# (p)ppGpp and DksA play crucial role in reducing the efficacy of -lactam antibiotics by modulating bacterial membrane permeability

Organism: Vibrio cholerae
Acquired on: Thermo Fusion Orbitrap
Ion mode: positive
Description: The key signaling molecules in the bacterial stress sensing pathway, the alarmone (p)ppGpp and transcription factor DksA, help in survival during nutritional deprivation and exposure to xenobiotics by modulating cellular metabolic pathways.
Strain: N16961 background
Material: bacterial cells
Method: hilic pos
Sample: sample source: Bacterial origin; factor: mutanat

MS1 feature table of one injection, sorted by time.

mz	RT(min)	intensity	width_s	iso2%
235.1540	4.41	2.2e4	245	-
340.6855	4.41	1.2e4	126	-
495.6009	4.41	1.0e4	80	-
282.2216	4.41	9.4e3	156	-
636.4160	4.41	8.1e3	39	-
819.3628	4.41	6.7e3	39	-
600.4728	4.41	5.7e3	37	-
540.5174	4.41	5.4e3	43	-
768.3067	4.41	5.1e3	21	-
253.2274	4.41	5.0e3	19	-
372.2494	4.44	3.4e4	16	-
402.2123	4.44	2.7e4	11	-
410.2053	4.44	1.6e4	18	-
546.5090	4.44	1.2e4	51	-
610.1843	4.44	1.2e4	188	-
430.3026	4.44	1.0e4	14	-
394.2314	4.44	9.6e3	9	-
172.8514	4.44	7.2e3	55	-
195.1227	4.44	6.4e3	133	-
273.8032	4.44	5.9e3	112	-
189.8900	4.44	5.4e3	76	-
702.4131	4.44	4.8e3	14	-
388.3423	4.44	4.7e3	39	-
777.8526	4.47	3.7e4	7	-
756.9229	4.47	3.7e4	7	-
752.9287	4.47	3.6e4	11	-
731.9993	4.47	3.5e4	7	-
754.9257	4.47	3.4e4	5	-
775.8552	4.47	3.4e4	14	-
758.9197	4.47	1.8e4	5	-
750.9315	4.47	1.6e4	5	-
771.8608	4.47	1.6e4	5	-
616.4472	4.47	9.9e3	34	-
802.7760	4.47	9.5e3	48	-
231.1340	4.47	9.3e3	7	-
115.0754	4.47	6.4e3	147	-
474.5740	4.47	6.3e3	41	-
828.6603	4.47	5.7e3	18	-
373.8893	4.47	5.5e3	11	-
550.6287	4.47	5.3e3	55	-
367.2381	4.50	2.6e4	177	-
488.5507	4.50	1.5e4	53	-
562.4833	4.50	1.1e4	46	-
692.3769	4.50	9.3e3	21	-
530.5350	4.50	7.8e3	73	-
548.5064	4.50	7.1e3	50	-
170.0964	4.50	7.1e3	214	-
571.5309	4.50	6.6e3	64	-
569.5336	4.50	6.0e3	43	-
169.0760	4.50	4.8e3	32	-
468.5819	4.53	2.6e4	57	-
472.5765	4.53	1.7e4	60	-
241.9980	4.53	1.4e4	23	-
528.5378	4.53	1.2e4	48	-
564.3380	4.53	9.4e3	165	-
456.6025	4.53	7.9e3	43	-
419.6711	4.53	6.6e3	51	-
266.7531	4.53	6.4e3	62	-
171.0917	4.53	6.3e3	23	-
587.5050	4.53	5.8e3	39	-
994.0991	4.53	5.4e3	12	-
638.4133	4.53	5.3e3	25	-
493.6037	4.53	4.9e3	81	-
451.1730	4.53	4.9e3	12	-
353.2224	4.56	2.7e4	167	-
598.4177	4.56	2.2e4	16	-
294.2906	4.56	1.4e4	9	-
721.5068	4.56	1.4e4	78	-
618.4446	4.56	1.2e4	43	-
283.1056	4.56	1.2e4	7	-
337.8529	4.56	1.1e4	7	-
245.1496	4.56	1.0e4	9	-
427.3783	4.56	8.0e3	133	-
525.2809	4.56	7.8e3	41	-
103.0543	4.56	7.7e3	27	-
439.6397	4.56	7.6e3	96	-
696.3715	4.56	6.9e3	21	-
636.3737	4.56	6.8e3	16	-
678.4002	4.56	6.7e3	32	-
411.7856	4.56	6.3e3	7	-
710.3484	4.56	6.0e3	18	-
676.4030	4.56	5.8e3	44	-
632.4211	4.56	5.4e3	18	-
333.9857	4.56	5.4e3	19	-
123.0918	4.56	5.1e3	57	-
484.5559	4.59	1.8e4	60	-
279.8943	4.59	1.7e4	9	-
353.8268	4.59	1.3e4	7	-
205.9617	4.59	9.2e3	7	-
429.7566	4.59	9.0e3	7	-
708.3508	4.59	5.7e3	39	-
315.9307	4.59	5.6e3	23	-
347.3158	4.59	4.8e3	18	-
414.2154	4.62	6.8e4	7	-
247.2169	4.62	3.4e4	12	-
260.0531	4.62	2.5e4	19	-
604.4678	4.62	8.4e3	51	-
690.3797	4.62	6.3e3	18	-
244.0792	4.62	6.2e3	18	-
217.1071	4.62	4.8e3	18	-
717.5262	4.62	4.6e3	14	-
486.5533	4.65	2.1e4	60	-
542.5145	4.65	1.4e4	46	-
560.4858	4.65	1.3e4	51	-
391.2844	4.65	1.2e4	273	-
620.4417	4.65	1.1e4	23	-
204.0866	4.65	9.7e3	23	-
694.3742	4.65	9.2e3	23	-
634.4185	4.65	8.9e3	44	-
248.9563	4.65	8.5e3	11	-
602.4707	4.65	7.8e3	44	-
299.9567	4.65	6.4e3	21	-
356.1201	4.65	5.5e3	18	-
357.2403	4.65	5.4e3	19	-
180.1019	4.68	2.7e4	21	-
544.5118	4.68	1.8e4	57	-
292.9938	4.68	1.4e4	11	-
116.0529	4.68	9.1e3	122	-
526.5406	4.68	7.9e3	53	-
282.2792	4.68	5.5e3	25	-
149.0598	4.68	5.1e3	11	-
139.0696	4.68	4.8e3	32	-
578.3173	4.68	4.4e3	16	-
136.1121	4.71	2.9e4	21	-
208.0137	4.71	1.6e4	18	-
523.2895	4.71	1.2e4	18	-
366.9264	4.71	8.1e3	7	-
538.1627	4.71	4.9e3	34	-
526.4316	4.71	4.5e3	53	-
733.9966	4.74	4.3e4	11	-
756.9229	4.74	3.7e4	9	-
754.9255	4.74	3.7e4	9	-
485.3335	4.74	3.6e4	11	-
731.9993	4.74	3.4e4	11	-
777.8522	4.74	3.4e4	7	-
775.8553	4.74	3.2e4	7	-
752.9289	4.74	3.2e4	11	-
188.0706	4.74	2.5e4	23	-
773.8580	4.74	2.5e4	7	-
758.9198	4.74	2.1e4	11	-
377.2629	4.74	2.1e4	7	-
690.5073	4.74	2.0e4	30	-
779.8495	4.74	1.8e4	11	-
771.8608	4.74	1.4e4	9	-
543.3867	4.74	9.6e3	11	-
342.0868	4.74	9.5e3	9	-
782.8078	4.74	9.0e3	16	-
175.0900	4.74	8.5e3	9	-
205.0972	4.76	5.7e4	21	-
247.0938	4.76	4.8e4	119	-
153.0408	4.76	3.6e4	9	-
360.9947	4.76	2.8e4	11	-
358.2337	4.76	2.0e4	9	-
307.0649	4.76	9.2e3	7	-
416.2868	4.76	8.0e3	7	-
514.6554	4.76	7.4e3	12	-
157.0761	4.76	6.9e3	16	-
604.5620	4.76	5.9e3	11	-
338.3418	4.76	5.7e3	50	-
141.0659	4.76	5.0e3	12	-
611.1848	4.76	4.9e3	32	-
232.9016	4.79	4.2e4	21	-
184.1332	4.79	3.6e4	11	-
162.0761	4.79	3.5e4	11	-
268.8782	4.79	3.2e4	23	-
290.8602	4.79	2.6e4	23	-
159.0917	4.79	2.3e4	23	-
308.8317	4.79	1.9e4	23	-
380.7668	4.79	1.8e4	23	-
366.7902	4.79	1.6e4	23	-
292.8576	4.79	1.5e4	21	-
252.9043	4.79	1.5e4	21	-
270.8756	4.79	1.4e4	19	-
584.4019	4.79	9.8e3	7	-
454.6994	4.79	9.5e3	23	-
438.7254	4.79	9.2e3	23	-
144.0656	4.79	9.2e3	11	-
334.9543	4.79	8.6e3	14	-
372.9102	4.79	8.2e3	16	-
424.7487	4.79	7.2e3	19	-
530.6292	4.79	5.7e3	21	-
394.8922	4.79	4.9e3	11	-
113.0459	4.79	4.8e3	11	-
306.8342	4.82	3.5e4	21	-
216.9276	4.82	3.1e4	23	-
178.9717	4.82	2.0e4	19	-
382.7641	4.82	2.0e4	21	-
364.7928	4.82	1.7e4	23	-
243.0603	4.82	1.4e4	19	-
350.9282	4.82	1.3e4	14	-
198.0074	4.82	1.2e4	19	-
297.2173	4.82	1.2e4	80	-
456.6966	4.82	1.2e4	25	-
320.0393	4.82	9.9e3	16	-
500.0192	4.82	9.8e3	16	-
234.8997	4.82	9.7e3	18	-
440.7227	4.82	9.5e3	27	-
298.0969	4.82	9.2e3	73	-
274.8863	4.82	8.3e3	19	-
701.4097	4.82	7.8e3	124	-
